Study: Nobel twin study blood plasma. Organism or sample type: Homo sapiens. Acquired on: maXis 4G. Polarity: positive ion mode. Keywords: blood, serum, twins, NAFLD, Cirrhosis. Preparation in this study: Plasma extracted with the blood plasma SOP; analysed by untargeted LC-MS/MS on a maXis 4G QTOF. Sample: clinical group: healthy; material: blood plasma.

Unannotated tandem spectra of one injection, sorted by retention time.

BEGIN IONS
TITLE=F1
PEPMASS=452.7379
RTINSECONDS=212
452.7424 13
443.7310 11
408.2309 6
380.2388 4
370.6994 10
370.1948 22
361.1959 12
352.1421 4
350.1747 15
347.6950 4
321.6679 6
312.6643 5
302.1478 5
265.1426 6
264.1441 29
263.1397 100
255.1649 5
254.1607 11
237.1333 11
209.1401 6
195.1107 15
192.1107 13
185.0965 4
166.0901 5
155.0803 10
121.0842 5
120.0821 11
112.0868 6
END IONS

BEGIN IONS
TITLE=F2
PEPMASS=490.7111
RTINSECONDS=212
490.7083 100
483.2024 10
468.2175 18
450.1623 11
434.6706 17
434.1678 30
376.8803 9
368.2032 14
355.1361 9
338.0674 9
327.1603 9
281.1127 8
272.0527 10
270.1387 8
253.1454 13
252.0964 14
214.0504 9
211.0751 9
198.0537 9
184.0431 9
157.0199 8
152.0583 10
132.1000 10
111.0788 8
111.0454 10
110.0701 21
87.0990 9
86.0963 32
END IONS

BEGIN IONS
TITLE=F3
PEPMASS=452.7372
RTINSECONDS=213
443.7353 12
407.2577 5
371.2092 11
370.6998 9
370.1953 21
361.1858 7
350.1736 17
345.0236 5
322.1706 7
321.6776 6
312.6663 6
264.1466 26
263.1391 100
254.1555 14
253.9997 5
246.1588 6
217.2099 5
198.1318 5
196.1174 6
195.1175 5
192.1106 6
191.1008 5
188.1120 5
166.0825 5
157.0958 6
140.0825 5
132.1041 7
120.0804 12
END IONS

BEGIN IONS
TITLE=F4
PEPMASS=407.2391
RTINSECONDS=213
407.2375 50
405.1461 13
405.0452 14
397.0879 14
392.4673 30
384.1725 14
348.9949 18
323.2043 30
312.9660 22
287.1995 77
269.2010 14
267.1155 14
248.9775 14
245.1823 45
242.1079 15
241.1943 31
227.0586 13
223.0688 14
194.1171 13
193.0515 14
187.0714 14
186.0430 15
164.1050 17
164.0645 14
144.9905 16
139.9902 15
128.1082 100
107.0876 16
END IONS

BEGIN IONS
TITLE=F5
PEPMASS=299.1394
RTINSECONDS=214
299.1367 100
282.2852 7
278.0322 6
275.8575 6
271.1418 14
269.0678 8
257.1384 6
247.0387 6
236.1290 7
233.0951 6
231.9934 7
225.1127 10
223.2056 7
222.0911 8
210.1053 14
198.0551 8
197.1180 6
197.0204 7
195.0957 6
181.0599 8
177.0150 7
171.1036 7
171.0838 8
165.9961 9
165.0711 8
158.9880 7
131.9198 7
123.0532 8
END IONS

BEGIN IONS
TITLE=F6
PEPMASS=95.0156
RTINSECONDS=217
95.0176 100
77.0052 15
END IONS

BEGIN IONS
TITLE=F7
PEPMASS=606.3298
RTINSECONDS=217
606.3337 100
604.6024 6
603.9585 6
594.3283 7
578.0211 6
566.2750 6
542.8254 6
540.7810 10
532.2737 9
531.7744 12
509.1312 6
508.8898 7
491.7392 7
484.7427 21
484.2430 17
475.7310 7
475.2327 8
396.7007 8
361.6851 8
314.0123 7
259.9205 6
256.1393 9
179.0308 6
173.1319 9
168.1069 6
159.0941 10
110.0683 7
93.0429 7
END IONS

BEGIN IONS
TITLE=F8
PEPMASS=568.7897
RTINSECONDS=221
546.9995 21
543.3272 23
542.3064 24
540.5782 16
540.3065 16
540.2575 53
539.9246 100
539.5837 25
536.9447 19
534.2537 15
518.4758 18
489.2309 17
488.2256 42
486.8495 16
485.2003 18
452.5401 17
448.1558 14
412.0035 14
385.0718 14
376.7233 19
314.1958 15
296.1314 14
286.0521 22
264.1430 23
263.1424 19
252.1152 16
98.0972 18
86.0940 15
END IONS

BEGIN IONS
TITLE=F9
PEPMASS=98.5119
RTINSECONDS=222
97.0095 17
96.0087 64
88.0156 13
87.9710 13
87.0039 100
77.9995 13
END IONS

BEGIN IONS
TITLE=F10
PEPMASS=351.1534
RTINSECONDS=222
351.1581 100
349.1705 9
349.1349 9
331.0242 9
315.9462 10
310.2122 8
278.9249 8
272.0567 10
252.9865 18
251.9897 9
241.0296 9
211.0918 10
205.1016 27
193.0846 8
191.0873 8
190.0853 16
188.0905 8
188.0728 8
179.9702 8
173.0180 8
171.0657 8
169.1067 8
168.9107 10
167.1026 9
165.0910 11
163.0815 19
162.0901 8
148.0795 8
END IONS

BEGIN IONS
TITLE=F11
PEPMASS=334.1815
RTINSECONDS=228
334.1831 100
327.2262 13
297.2246 11
259.1297 14
254.9969 13
239.9294 12
230.1104 13
229.0943 14
224.9779 17
217.1027 11
214.1110 13
214.0732 15
210.0454 15
208.0109 15
207.0439 11
202.1120 12
199.0992 14
199.0365 13
183.1077 14
174.0755 14
162.0403 15
160.1136 10
153.0213 15
143.0968 14
117.0689 43
113.0623 15
84.0841 13
81.0700 13
END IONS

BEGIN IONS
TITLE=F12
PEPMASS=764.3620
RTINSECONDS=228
764.3596 100
762.6527 19
762.1396 16
761.9127 20
761.6489 17
714.5322 35
698.5470 17
669.0856 23
640.9236 15
440.2323 16
396.9270 16
375.0616 14
354.1320 17
310.1329 18
295.0099 15
289.1414 16
283.1401 15
280.0152 17
263.1396 36
263.0087 14
211.1121 29
179.0907 15
179.0727 17
171.0763 40
157.0961 16
120.0793 30
111.0442 15
110.0703 25
END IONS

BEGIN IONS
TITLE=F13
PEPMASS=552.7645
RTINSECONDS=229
551.1528 16
540.0593 18
538.3170 16
526.9905 17
479.2086 15
478.2106 53
435.1758 22
421.6728 27
418.6866 20
418.1937 26
402.1544 16
400.8388 17
386.1546 16
353.1711 16
348.9924 16
332.2253 24
324.1393 24
320.1546 22
245.1863 15
229.0719 15
201.1253 16
195.1135 22
170.0578 22
166.0836 15
152.0823 52
147.0783 18
132.1004 71
86.0957 100
END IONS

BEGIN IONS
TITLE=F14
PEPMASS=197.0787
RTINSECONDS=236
197.0774 100
190.9994 3
179.1093 6
175.0275 7
173.0531 6
170.9770 3
163.0695 12
155.0413 7
146.0517 9
142.0900 11
131.9529 4
131.1156 4
131.0703 3
127.0768 10
111.9490 7
109.1030 3
108.9934 6
91.0539 6
84.9581 4
END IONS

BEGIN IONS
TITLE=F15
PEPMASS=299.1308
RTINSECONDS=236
287.0011 30
279.2071 25
277.0988 40
271.0308 40
263.1072 49
257.2528 39
251.1376 29
239.2384 25
235.0607 27
231.0161 46
225.1252 23
217.1188 26
215.0923 24
213.0996 34
213.0546 29
195.0757 39
185.1304 24
181.0871 24
169.0738 21
149.0592 40
148.9044 34
145.0640 75
134.0701 24
133.0668 74
122.0665 41
121.1063 23
107.0501 100
85.0623 40
END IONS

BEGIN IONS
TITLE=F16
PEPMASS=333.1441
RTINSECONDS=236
333.1483 100
331.2150 21
316.2096 9
315.1310 13
231.1074 25
216.1019 24
215.1191 14
200.9323 8
200.0750 9
192.0843 10
191.0821 56
190.1098 9
190.0854 18
188.9325 12
188.1283 9
188.1066 10
186.0889 9
175.0275 9
168.0625 11
156.1342 10
153.0570 9
149.0751 11
148.0734 9
144.0683 14
136.0770 23
107.0502 20
104.1082 12
93.0367 9
END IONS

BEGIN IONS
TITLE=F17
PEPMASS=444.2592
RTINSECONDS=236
444.2551 100
431.1899 15
402.2729 16
402.2120 15
381.9943 17
374.0208 22
370.9670 15
366.2275 18
359.8853 16
345.9931 17
345.1330 19
316.3166 16
265.9906 27
253.1984 18
252.0266 20
240.1008 16
239.0886 16
231.1387 15
212.9595 22
210.9958 19
205.0959 17
204.9359 18
201.1173 16
189.0726 18
181.0803 18
124.9987 16
111.0933 17
104.1072 33
END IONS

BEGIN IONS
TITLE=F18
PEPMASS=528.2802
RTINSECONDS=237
528.2808 6
525.6794 5
463.2250 5
462.7362 8
454.7262 7
453.7249 13
448.7378 7
409.2084 6
397.6862 5
397.2067 6
383.1847 4
296.1402 4
265.1427 6
252.1567 5
251.1557 7
245.1925 12
239.1372 5
234.1253 8
223.1526 7
166.0590 12
161.0025 6
155.1166 6
133.1061 14
132.1030 47
131.0801 4
110.0695 5
87.0993 7
86.0965 100
END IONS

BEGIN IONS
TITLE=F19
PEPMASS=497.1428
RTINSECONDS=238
497.1464 59
494.1446 14
437.2087 18
413.1845 17
403.2259 14
367.0413 20
347.3638 19
346.0534 15
339.1393 19
322.1045 14
321.1128 100
320.0748 15
303.1227 19
303.0699 17
298.0648 16
254.0647 14
253.1086 22
247.8585 13
241.1603 15
199.0198 13
192.9399 16
184.1156 14
168.0382 17
165.0623 15
158.9843 17
153.0078 13
151.0713 14
136.0754 15
END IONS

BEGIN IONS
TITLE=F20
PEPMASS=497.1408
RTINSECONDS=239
497.1397 50
495.1009 16
434.0999 10
404.0571 12
399.0631 13
395.0008 14
369.0281 15
356.2241 11
335.1662 8
332.1424 9
330.0779 14
329.2762 12
327.1038 9
326.0513 10
322.1709 8
322.1139 23
321.1108 100
310.2499 14
304.1946 9
301.1324 11
255.1114 8
239.1073 9
205.7698 9
193.0325 17
183.0426 8
160.9247 8
137.0658 10
102.0922 9
END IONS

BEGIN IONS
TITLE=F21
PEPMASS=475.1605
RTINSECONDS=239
413.2080 4
395.9239 4
301.1831 7
301.0799 4
300.1325 14
299.1271 100
298.0758 4
297.0720 4
289.1213 4
283.0894 5
282.1142 5
281.1158 44
268.9005 4
267.1766 5
263.1055 18
248.0758 6
246.1073 4
235.1120 5
221.0934 3
175.1456 4
159.0831 5
149.0620 3
146.0685 4
133.0649 47
114.9238 4
110.0692 4
108.0564 4
107.0482 14
END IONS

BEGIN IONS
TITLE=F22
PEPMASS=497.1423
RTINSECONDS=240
495.0542 13
466.1259 12
434.9104 17
426.1028 12
409.1489 22
403.8832 11
397.9583 12
391.8362 15
361.1500 14
340.9471 11
337.2077 14
321.1070 100
315.1385 13
307.0787 16
304.0005 16
299.0551 15
298.1779 13
278.8563 14
276.9271 11
269.2247 13
261.9035 12
259.0987 14
241.0530 12
231.0794 11
212.0954 18
190.0127 11
144.0700 11
84.0434 11
END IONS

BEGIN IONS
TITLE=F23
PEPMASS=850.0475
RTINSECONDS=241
850.0501 18
844.1613 16
809.0277 23
808.0142 100
792.3936 17
789.1977 17
704.6113 16
675.9875 15
666.4679 13
663.5153 14
663.3189 15
657.0887 12
615.1902 16
540.2268 14
464.0387 21
368.9735 12
355.0211 12
330.8139 12
243.9462 21
227.9303 17
214.1260 14
211.0905 13
200.0723 13
165.9414 14
155.9780 12
143.0551 13
98.9948 13
80.9468 13
END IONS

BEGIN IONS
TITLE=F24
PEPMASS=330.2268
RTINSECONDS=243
330.2284 18
312.1341 15
301.1198 100
301.0048 17
283.1058 100
255.1093 34
244.0957 19
243.0402 15
241.0971 58
229.0931 20
228.1395 12
226.0682 25
225.1514 12
225.0656 14
213.1000 31
212.1051 20
209.0993 12
206.1012 13
199.1232 20
197.9557 13
197.0673 13
197.0117 14
192.0563 12
191.0829 16
184.0986 12
183.0880 13
150.0457 13
109.1024 13
END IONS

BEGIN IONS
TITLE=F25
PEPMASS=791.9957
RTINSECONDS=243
791.9968 100
739.3676 38
726.3857 35
670.9000 31
561.2551 31
507.2670 43
481.9075 34
378.0051 37
374.8879 31
370.9176 33
370.1762 34
341.1612 34
311.1324 43
301.1234 31
283.1386 48
282.1571 31
281.0878 34
272.1120 35
263.1407 37
226.1188 39
226.0836 34
213.0875 58
183.0764 33
181.1001 55
164.1164 35
164.0853 32
155.0816 81
124.0403 31
END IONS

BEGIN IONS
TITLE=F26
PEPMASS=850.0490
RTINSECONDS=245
846.3696 13
809.0091 27
808.0089 100
807.9319 23
795.8869 15
791.0798 17
762.0380 16
745.0555 15
701.9218 13
696.9692 17
675.9700 21
655.9699 12
543.9916 19
488.9362 18
445.0700 16
431.9419 12
424.7296 13
346.8502 13
291.1220 14
279.1378 15
247.0891 20
245.9320 21
209.0721 13
175.9917 14
146.1671 12
142.9362 14
132.0986 12
80.9480 12
END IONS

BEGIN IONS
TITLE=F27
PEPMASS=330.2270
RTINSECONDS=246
328.1834 9
301.1165 70
287.1439 12
283.1054 99
282.0234 12
279.1694 10
255.1127 13
253.0549 11
241.0971 100
241.0640 9
240.0906 17
230.1072 8
229.0997 12
226.0759 10
225.0634 15
213.0699 15
212.0889 8
208.0915 14
203.8312 9
199.0943 12
198.0764 14
197.0697 26
191.0643 18
183.0893 9
169.0844 8
137.0923 9
109.1004 11
84.0793 10
END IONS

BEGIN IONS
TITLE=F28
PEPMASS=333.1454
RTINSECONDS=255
333.1480 100
329.1773 13
299.1137 19
291.1725 15
283.1072 13
272.1074 14
269.8922 18
260.0527 14
255.1130 15
252.9673 13
242.0945 15
238.1134 15
237.1111 15
215.0912 22
214.1118 16
213.1284 15
190.0808 15
182.0958 16
173.0689 18
162.0752 19
158.0131 14
155.0926 15
143.0898 23
139.0751 16
126.0058 14
106.0752 15
99.0729 14
91.0619 17
END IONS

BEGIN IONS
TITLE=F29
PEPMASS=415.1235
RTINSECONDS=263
413.2462 6
379.1047 6
372.6619 6
355.0989 17
347.1523 6
339.3333 7
337.2058 6
309.0997 7
300.1437 12
299.1369 100
272.9867 5
270.9808 7
244.9909 6
240.1259 9
239.1158 16
227.1189 5
223.0968 15
212.1340 8
205.0736 5
197.0851 6
183.1001 6
181.0864 63
177.0937 13
167.0399 6
163.0782 5
153.0486 10
132.8931 6
110.0722 6
END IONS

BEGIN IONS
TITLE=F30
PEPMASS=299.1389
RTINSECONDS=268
299.1419 100
297.2780 10
297.1996 9
295.1338 16
287.0509 15
282.1330 12
281.1067 11
280.9072 10
279.1359 14
277.0040 10
273.8693 10
255.2104 12
254.0074 14
241.0963 10
239.1071 10
235.0208 10
226.1077 11
213.1233 11
212.1167 10
211.1205 23
198.1148 10
194.0957 10
186.1231 10
173.0635 12
166.9140 12
140.1134 11
131.1093 10
128.9789 10
END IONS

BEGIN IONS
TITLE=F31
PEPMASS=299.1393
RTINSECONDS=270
299.1358 100
297.1340 10
281.1127 9
277.0158 9
275.0050 10
263.1321 19
257.0803 15
255.2056 12
253.1310 15
246.1094 9
241.1439 10
225.0985 35
214.9532 10
213.1098 10
210.0918 13
201.1421 10
197.0627 10
190.9954 13
189.0926 12
165.0070 10
155.1436 13
153.0258 15
142.0749 20
135.1098 9
118.0905 11
115.0578 10
85.0299 9
81.0725 15
END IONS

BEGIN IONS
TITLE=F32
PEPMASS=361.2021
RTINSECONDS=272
361.2029 100
341.0619 6
325.1535 8
323.0705 6
315.0838 8
301.1154 9
273.1736 7
271.0011 7
268.1428 6
267.1931 9
267.1606 7
260.1681 7
256.8035 8
255.1100 7
243.1223 7
223.1452 9
212.8387 6
185.0959 6
177.0119 9
170.1157 7
163.1088 36
150.9109 6
147.0828 11
145.0981 10
133.0642 7
121.0995 13
107.0919 6
81.0683 15
END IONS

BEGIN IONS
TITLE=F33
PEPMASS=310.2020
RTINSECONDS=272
310.2039 100
300.1343 11
299.0959 10
275.0053 9
274.0961 12
256.0616 10
251.1657 10
250.1525 10
249.0856 12
239.1180 12
237.1185 14
221.1335 10
214.1678 16
197.1602 10
193.0137 10
189.0754 11
154.9677 11
144.1041 15
143.0828 11
139.0058 14
125.0229 16
121.1038 19
121.0663 10
119.0862 11
103.0403 15
85.0817 10
85.0275 100
79.0263 9
END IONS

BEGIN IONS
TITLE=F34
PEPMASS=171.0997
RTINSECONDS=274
171.0983 100
153.0978 8
151.0699 8
150.0104 8
149.9397 17
148.0651 12
131.0079 7
130.0888 18
129.9326 8
125.0972 4
111.0817 8
100.9911 3
100.0799 7
95.0825 9
84.9608 6
END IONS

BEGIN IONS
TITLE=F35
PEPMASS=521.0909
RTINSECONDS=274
521.0913 40
507.4920 27
498.5038 36
492.9848 22
472.9387 17
472.1243 20
433.0077 21
431.2724 18
387.1469 20
370.0766 18
352.7428 18
346.1414 44
345.0619 81
330.0365 100
311.1301 18
295.0154 20
281.0252 18
272.9639 19
271.0442 22
261.0590 23
256.0346 18
251.8555 17
245.9511 18
245.0455 16
236.9424 16
207.0296 21
171.0389 25
121.0990 17
END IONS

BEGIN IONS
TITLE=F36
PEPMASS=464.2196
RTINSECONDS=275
464.2150 100
410.1013 4
407.0387 3
405.2064 6
404.2037 3
391.1827 5
390.1708 4
388.1315 3
344.1716 7
330.1674 3
325.0261 3
317.1474 5
316.1459 6
298.1293 4
297.1243 36
294.1533 3
287.1039 4
285.1745 4
259.0442 6
252.1271 6
247.1403 4
241.1044 4
237.1118 8
223.9856 3
212.1219 4
184.0945 4
167.0750 6
153.0923 3
END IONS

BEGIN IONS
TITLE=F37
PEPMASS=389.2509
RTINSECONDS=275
389.2494 100
375.2083 10
374.1188 9
347.1024 10
335.8924 9
307.0437 10
287.0245 10
239.2388 8
236.9711 11
231.1714 8
189.0541 10
188.0988 9
187.1125 9
184.9907 8
184.0725 11
177.0543 10
171.1170 9
169.9968 10
166.0850 11
159.0674 9
157.0563 8
151.9881 11
149.1310 8
147.1169 13
137.0967 8
123.1191 14
102.0960 16
101.8597 8
END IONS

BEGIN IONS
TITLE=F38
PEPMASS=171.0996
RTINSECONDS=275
171.0995 100
167.9493 13
157.0724 19
151.0779 15
150.0180 5
149.9362 9
148.9982 9
146.9953 12
135.0449 16
131.9283 22
118.0048 10
116.0558 18
110.9091 10
110.0426 16
104.0079 26
99.0426 12
84.9599 11
79.0038 14
END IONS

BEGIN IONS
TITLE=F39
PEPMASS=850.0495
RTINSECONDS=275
821.4074 9
809.0060 15
808.0071 100
769.1829 8
736.1763 9
664.9253 8
662.3570 8
659.3797 8
640.3351 8
630.9406 10
623.1025 9
470.2801 8
469.9783 11
446.0479 8
417.0179 8
393.2166 8
370.2540 9
343.1421 11
341.1389 8
326.9416 8
322.1562 8
320.9785 9
250.9006 8
245.9384 8
222.9537 8
213.0842 10
204.9219 8
135.0286 10
END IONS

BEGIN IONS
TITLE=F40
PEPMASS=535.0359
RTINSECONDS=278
535.0368 100
533.0603 11
501.1623 7
480.0507 10
456.9589 7
454.9148 7
414.1855 9
403.0215 8
375.1907 7
357.1649 11
355.1229 8
350.9720 15
349.0947 7
348.9774 33
320.9982 10
305.9899 7
303.9952 27
302.9898 74
300.9908 10
290.9296 7
278.9910 9
209.0305 9
189.0765 7
188.0808 11
183.9585 7
155.9572 7
113.0599 8
81.0706 7
END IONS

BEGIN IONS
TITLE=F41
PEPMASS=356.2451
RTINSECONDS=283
356.2429 100
341.0373 3
333.0654 3
322.1638 4
297.1694 7
295.1505 4
295.1246 3
278.9720 7
267.1176 4
262.9476 4
257.1058 3
239.0932 3
225.0913 3
221.0805 4
194.0655 3
169.0186 3
156.0994 5
153.0878 4
145.1122 4
144.0968 3
135.1190 11
127.0966 3
125.0199 3
124.1227 3
123.0479 5
112.8825 3
93.0686 3
84.0794 3
END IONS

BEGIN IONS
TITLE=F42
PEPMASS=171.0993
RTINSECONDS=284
171.0988 100
160.0747 15
157.0687 18
152.9660 6
150.0199 19
132.0018 12
130.9672 7
128.9848 15
127.0310 11
115.0236 10
110.0908 4
109.0648 10
104.0070 13
95.0879 12
87.9533 9
84.9592 10
END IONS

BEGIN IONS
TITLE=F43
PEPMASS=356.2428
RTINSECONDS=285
356.2421 100
321.1866 10
313.1313 12
305.2109 11
301.1662 12
293.1933 8
292.9264 8
290.9804 22
280.0081 22
271.0920 10
267.1546 6
235.1025 14
231.2037 12
227.0938 13
223.1400 11
219.9526 9
211.1029 12
197.0932 17
180.0778 10
170.0943 15
161.1347 16
153.0864 13
152.0772 17
136.1149 8
135.1040 10
105.0682 5
85.0272 9
END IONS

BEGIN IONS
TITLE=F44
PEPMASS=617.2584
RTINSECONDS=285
558.0165 36
540.0093 90
481.2146 56
480.2025 49
478.2061 100
477.9955 28
475.9916 29
455.9952 45
413.9780 46
393.9718 75
353.9586 30
329.9631 35
299.1360 30
289.9410 66
287.9470 48
285.1254 39
255.2118 37
248.9152 42
240.0951 29
229.9169 28
227.9283 42
225.9303 45
211.9015 34
203.0828 30
182.9691 36
158.9070 27
125.9910 35
104.1092 29
END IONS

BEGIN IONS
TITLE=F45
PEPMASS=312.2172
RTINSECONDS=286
312.2191 100
292.9908 2
281.1459 2
281.0658 2
273.1023 2
271.0419 2
264.8780 2
255.1166 3
254.1488 3
253.1508 5
232.0964 2
222.0905 2
221.0802 2
194.1499 2
190.1222 2
189.1356 3
181.9854 2
169.0953 2
167.0902 2
151.1089 3
144.1000 4
137.0585 3
133.1035 2
109.0985 3
107.0841 2
98.9689 2
85.0288 38
84.0810 2
END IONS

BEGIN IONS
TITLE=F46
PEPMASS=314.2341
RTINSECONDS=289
314.2351 100
312.2198 9
302.0285 7
299.1352 11
296.1310 5
295.1434 5
282.0433 5
255.1566 17
227.9520 8
227.1144 6
221.0866 5
217.0180 7
216.0294 8
212.9997 9
164.1155 5
161.0955 5
161.0373 5
159.0707 5
155.0828 6
153.0901 5
151.0716 13
149.0953 11
145.0502 5
135.0818 6
133.0676 8
128.0615 6
97.9297 5
85.0274 56
END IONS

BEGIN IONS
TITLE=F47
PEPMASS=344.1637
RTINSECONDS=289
344.1645 100
300.1803 21
298.1569 17
284.6950 22
283.1049 12
275.1173 10
258.0671 11
244.0744 10
241.0973 10
222.1307 11
219.0724 12
216.0611 12
210.1172 10
209.1204 13
197.1151 17
196.1104 46
189.0180 13
187.0276 12
169.0836 9
167.0718 10
161.0941 11
157.0167 12
149.0944 13
141.0688 13
133.0654 12
109.1015 13
86.9589 11
79.0534 10
END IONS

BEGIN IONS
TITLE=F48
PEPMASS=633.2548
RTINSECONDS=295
633.2554 31
631.3069 14
601.2482 12
600.2654 21
595.2195 12
536.2400 15
478.2137 15
402.3143 12
401.2965 19
346.1498 39
345.1484 100
337.1419 10
333.0652 13
315.1333 17
313.1137 17
305.9125 11
303.1250 18
271.1124 16
270.1142 28
260.1170 13
254.0995 10
242.1130 12
241.0933 18
240.1165 12
228.0913 13
184.0715 17
138.0520 12
133.0994 11
END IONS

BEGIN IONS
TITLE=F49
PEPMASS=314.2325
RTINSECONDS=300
314.2353 100
281.1489 6
272.8572 5
257.0099 10
256.0999 5
255.1575 13
255.1196 8
242.1006 6
237.2214 4
233.1347 5
219.1352 5
217.0177 11
203.1425 5
196.8556 4
195.0062 5
185.1518 5
183.0243 6
180.0701 5
167.1398 4
159.0083 5
157.0466 12
156.9261 5
155.0021 5
149.0562 6
147.0444 7
137.0627 5
98.0974 5
85.0274 30
END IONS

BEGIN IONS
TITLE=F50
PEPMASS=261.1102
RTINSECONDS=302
261.1126 100
258.0992 11
256.8613 5
241.0905 15
237.1142 13
229.0752 13
213.1190 20
211.1269 13
202.1076 15
186.9797 15
185.1278 9
184.8793 13
173.0127 13
161.0280 11
145.0222 12
141.9720 16
139.0781 14
137.0982 13
114.9267 11
111.0280 15
100.9894 13
98.9808 12
END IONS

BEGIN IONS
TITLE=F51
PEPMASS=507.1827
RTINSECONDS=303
507.1769 12
493.2079 10
484.1804 11
466.1483 9
464.1118 21
446.1507 11
445.1317 11
445.0637 11
444.9796 10
444.1458 22
443.1416 100
408.1214 11
407.1230 12
343.1371 10
305.0857 9
270.2039 11
235.2044 10
232.9773 15
212.9780 9
191.1070 11
175.1087 16
173.0066 9
167.0932 9
154.9320 31
152.0644 10
145.1010 9
136.9203 26
113.9622 20
END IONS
